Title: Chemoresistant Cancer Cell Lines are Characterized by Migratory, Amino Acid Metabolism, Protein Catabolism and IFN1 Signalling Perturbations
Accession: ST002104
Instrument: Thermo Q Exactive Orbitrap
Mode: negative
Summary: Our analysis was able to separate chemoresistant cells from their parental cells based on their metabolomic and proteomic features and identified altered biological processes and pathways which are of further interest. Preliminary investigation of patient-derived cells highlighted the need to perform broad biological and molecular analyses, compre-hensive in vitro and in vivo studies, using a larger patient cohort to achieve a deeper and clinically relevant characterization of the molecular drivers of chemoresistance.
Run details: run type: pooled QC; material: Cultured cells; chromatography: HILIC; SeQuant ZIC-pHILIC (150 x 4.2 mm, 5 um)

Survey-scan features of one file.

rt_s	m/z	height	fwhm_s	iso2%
872	329.979	1.0e6	14	-
872	457.926	9.8e5	16	-
872	303.955	9.0e5	14	-
872	361.914	8.5e5	14	-
872	237.984	7.5e5	13	-
872	178.990	4.9e5	40	-
872	240.986	4.0e5	10	-
873	202.033	2.5e6	15	-
873	285.989	1.9e6	14	-
873	224.015	1.4e6	11	-
873	530.103	9.3e5	11	-
873	583.949	5.8e5	14	-
873	168.965	5.0e5	36	-
873	259.090	4.8e5	7	-
873	363.911	4.5e5	11	-
873	153.532	4.0e5	12	-
874	456.005	2.4e6	13	-
874	508.121	1.5e6	12	-
874	513.963	1.0e6	13	-
874	102.957	9.9e5	38	-
874	518.004	8.8e5	11	-
874	409.919	8.2e5	14	-
874	389.972	7.2e5	16	-
874	214.994	7.1e5	7	-
874	387.937	5.7e5	11	-
874	306.047	4.6e5	9	-
874	497.944	4.5e5	14	-
874	210.975	4.2e5	20	-
874	366.108	3.7e5	10	-
874	407.998	2.8e6	15	-
874	434.023	1.8e6	12	-
874	429.982	1.6e6	12	-
874	178.006	1.6e6	15	-
874	197.991	9.7e5	14	-
874	414.861	9.3e5	24	-
874	561.968	8.9e5	15	-
874	657.123	7.4e5	10	-
874	679.105	6.2e5	13	-
874	264.908	5.4e5	25	-
874	130.969	5.1e5	38	-
